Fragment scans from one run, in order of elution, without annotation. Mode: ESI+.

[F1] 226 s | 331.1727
strong (>30%): 149.0596 331.1737
medium (5-30%): 105.0340 150.0654
weak (<5%): 106.0360

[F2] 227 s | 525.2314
strong (>30%): 525.2297
medium (5-30%): 120.0800 156.0748 307.1053 335.0931 337.1041

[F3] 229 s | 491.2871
strong (>30%): 116.0705 136.0759 229.1545 235.1443 263.1374
medium (5-30%): 86.0983 137.0776 236.1463 264.1415 445.1339
weak (<5%): 72.0819 129.1019 243.1085 333.0579

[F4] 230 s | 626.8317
strong (>30%): 445.1392 623.0331 624.0331
medium (5-30%): 213.1234 446.1418 541.0154 542.0145 622.0232 625.0366
weak (<5%): 116.0696 199.1439 214.1244 478.9859 540.0085

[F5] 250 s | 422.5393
strong (>30%): 131.0012 149.0146 167.0227 393.9705
medium (5-30%): 112.9919 123.1178 297.9797

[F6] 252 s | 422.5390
strong (>30%): 131.0017 149.0120 167.0244
medium (5-30%): 261.0161 415.9750

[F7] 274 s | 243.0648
strong (>30%): 243.0652
medium (5-30%): 149.0157 169.0669 177.0559 187.0504 187.0740 203.0364 215.0706 216.0709

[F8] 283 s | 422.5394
strong (>30%): 131.0022 149.0128 167.0238
medium (5-30%): 180.9865 331.9560 415.9808

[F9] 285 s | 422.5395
strong (>30%): 131.0014 149.0120 167.0230
medium (5-30%): 98.9763 112.9904 263.0845 393.9672

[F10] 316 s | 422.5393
strong (>30%): 131.0025 149.0128 167.0232
medium (5-30%): 221.0338 328.0012

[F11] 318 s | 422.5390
strong (>30%): 131.0010 149.0115
medium (5-30%): 167.0217 295.1758 393.9686

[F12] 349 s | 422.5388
strong (>30%): 130.9999 149.0123 167.0230
medium (5-30%): 112.9894 185.0340

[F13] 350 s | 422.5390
strong (>30%): 131.0013 149.0119 167.0245
medium (5-30%): 98.9763 132.0049 393.9733

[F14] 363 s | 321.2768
strong (>30%): 209.1508
medium (5-30%): 139.0738 210.1540 321.2795
weak (<5%): 127.0726 131.0002

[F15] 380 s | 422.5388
strong (>30%): 131.0009 149.0103 167.0223
medium (5-30%): 393.9633

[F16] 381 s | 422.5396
strong (>30%): 131.0022 149.0120 167.0236
medium (5-30%): 98.9754 177.0096 393.9686

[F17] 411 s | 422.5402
strong (>30%): 131.0024 149.0122 167.0247
medium (5-30%): 413.9787

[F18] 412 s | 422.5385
strong (>30%): 131.0015 149.0109 167.0247
medium (5-30%): 180.9890 223.0554 393.9781

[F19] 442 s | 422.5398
strong (>30%): 131.0018 149.0132 167.0220 321.1467

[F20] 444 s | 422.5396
strong (>30%): 131.0026 149.0136 167.0247
medium (5-30%): 321.1490

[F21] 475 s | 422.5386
strong (>30%): 131.0019 149.0127 167.0231 376.5168
medium (5-30%): 297.4937

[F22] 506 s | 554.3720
strong (>30%): 554.3720
medium (5-30%): 283.2605 340.3194

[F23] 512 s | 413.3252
strong (>30%): 413.3239
medium (5-30%): 410.4731 411.4794

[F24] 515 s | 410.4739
strong (>30%): 410.4726
medium (5-30%): 231.0855

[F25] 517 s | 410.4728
strong (>30%): 410.4725

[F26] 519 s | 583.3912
strong (>30%): 583.3937
medium (5-30%): 447.2990 558.0244
weak (<5%): 563.3741

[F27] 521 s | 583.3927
strong (>30%): 583.3932
medium (5-30%): 203.0531 558.0176

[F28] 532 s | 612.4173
strong (>30%): 612.4143
medium (5-30%): 447.2996
weak (<5%): 505.3399 506.3353

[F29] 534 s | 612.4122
strong (>30%): 612.4166
medium (5-30%): 447.2911
weak (<5%): 203.0527 331.2039 337.1074 505.3355

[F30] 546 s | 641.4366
strong (>30%): 641.4360
medium (5-30%): 389.2529 505.3449

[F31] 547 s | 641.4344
strong (>30%): 641.4359
weak (<5%): 389.2538 564.3719

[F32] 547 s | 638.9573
strong (>30%): 389.2540 447.2972 505.3373 621.4215

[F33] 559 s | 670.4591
strong (>30%): 670.4562
medium (5-30%): 622.0317
weak (<5%): 331.2101 447.2883 505.3407 563.3824

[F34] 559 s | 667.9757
strong (>30%): 117.0916 138.9055 365.1068 389.2462 448.3114 622.0219

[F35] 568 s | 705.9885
strong (>30%): 89.0592 133.0827 144.0784 177.1124 203.0534 365.1101

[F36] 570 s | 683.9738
strong (>30%): 117.2985 133.0884 144.0793 365.1078

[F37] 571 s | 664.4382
strong (>30%): 664.4402
medium (5-30%): 133.0869 144.0769 177.1140 203.0546 622.0297
weak (<5%): 365.1111

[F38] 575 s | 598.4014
strong (>30%): 598.3990
medium (5-30%): 298.3111
weak (<5%): 89.0602 133.0828 144.0749 203.0564

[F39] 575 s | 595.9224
strong (>30%): 133.0852 144.0794 188.1085 298.3100

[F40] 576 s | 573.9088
strong (>30%): 133.0869 144.0784 166.0902 177.1129 203.0537 572.0302

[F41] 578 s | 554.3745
strong (>30%): 554.3730
medium (5-30%): 551.6359
weak (<5%): 144.0765 166.0941 203.0520 551.3535

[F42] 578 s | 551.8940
strong (>30%): 133.0858

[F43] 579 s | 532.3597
strong (>30%): 532.3589
medium (5-30%): 144.0777 203.0517 365.1017

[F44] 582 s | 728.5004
strong (>30%): 728.4983
medium (5-30%): 117.0923 203.0570 365.1063 447.2905 505.3290

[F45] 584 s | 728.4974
strong (>30%): 728.5002
medium (5-30%): 337.1039 389.2510
weak (<5%): 117.0926 157.1253 175.1334 621.4181

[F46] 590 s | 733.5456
strong (>30%): 733.5464
weak (<5%): 117.0927 203.0507 467.3137 563.3649 622.0280

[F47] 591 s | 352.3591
strong (>30%): 352.3582
medium (5-30%): 82.0672 83.0755 100.0749

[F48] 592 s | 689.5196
strong (>30%): 689.5171
medium (5-30%): 203.0557

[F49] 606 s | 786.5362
strong (>30%): 786.5382
medium (5-30%): 184.0744 203.0501 505.3315
weak (<5%): 284.8134 447.2965 679.4660

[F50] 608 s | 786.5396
strong (>30%): 786.5393
medium (5-30%): 117.0895 175.1338 184.0741 447.2960
weak (<5%): 190.9027 203.0530 233.1765 273.1852 284.8174 365.1058 505.3440 563.3805

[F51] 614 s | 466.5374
strong (>30%): 466.5364
medium (5-30%): 203.0543 464.5161
weak (<5%): 282.2799

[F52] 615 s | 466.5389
strong (>30%): 466.5367
medium (5-30%): 464.5211
weak (<5%): 184.1670

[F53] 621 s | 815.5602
strong (>30%): 815.5614
medium (5-30%): 117.0901
weak (<5%): 203.0532 389.2531 447.2829 505.3394 679.4591 812.7906 813.2969

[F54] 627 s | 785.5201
strong (>30%): 785.5132
medium (5-30%): 184.0751 190.9016 203.0551 337.1078 591.3764 763.0209 783.5394
weak (<5%): 81.0276 365.1080 475.2942 533.2862 740.2611

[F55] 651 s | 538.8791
strong (>30%): 203.0534 282.2798
medium (5-30%): 203.0203 204.0544 254.2838 299.3065 318.7912 336.8017 354.8165 381.8055 426.8021 536.6118
weak (<5%): 325.8104 408.7822

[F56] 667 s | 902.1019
strong (>30%): 902.0980
medium (5-30%): 475.2830 649.4089
weak (<5%): 87.0449 190.9007 200.1222 229.1496 231.0841 417.2456 591.3757 592.3682 707.4550 881.5803 900.1169

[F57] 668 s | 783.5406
strong (>30%): 783.5384
medium (5-30%): 117.0908 175.1333 186.1245 389.2567 409.2664 438.2870 447.3020 780.5168
weak (<5%): 215.1441 505.3332 612.4064 679.4495 780.2734

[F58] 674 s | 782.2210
strong (>30%): 117.0925 273.1874 371.2427 380.2493 389.2531 409.2714 438.2887 438.7827 496.3294 505.3313 525.3570 554.3702 779.5253 779.7806

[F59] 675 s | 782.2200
strong (>30%): 157.1030 175.1336 186.1235 380.2552 409.2704 447.2897 467.3084 525.3519 737.5027 779.5243 779.7632 780.0333 780.2804 780.5326

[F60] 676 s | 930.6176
strong (>30%): 930.6178
medium (5-30%): 99.0822 157.1217 200.1223 365.1099 475.2861 533.3274 649.4160 928.1385
weak (<5%): 417.2496 591.3776 707.4598 765.4802 928.6382

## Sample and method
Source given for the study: food metagenome
Instrument: maXis
Study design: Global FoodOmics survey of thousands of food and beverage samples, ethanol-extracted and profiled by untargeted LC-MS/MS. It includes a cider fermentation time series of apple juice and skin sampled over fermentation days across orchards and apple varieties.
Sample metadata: method: C18 reverse phase, positive ESI, maXis Impact HD; material: beverage; extract: ethanol-water
Dataset: GFOP - Food - Plate1-26;28
Accession: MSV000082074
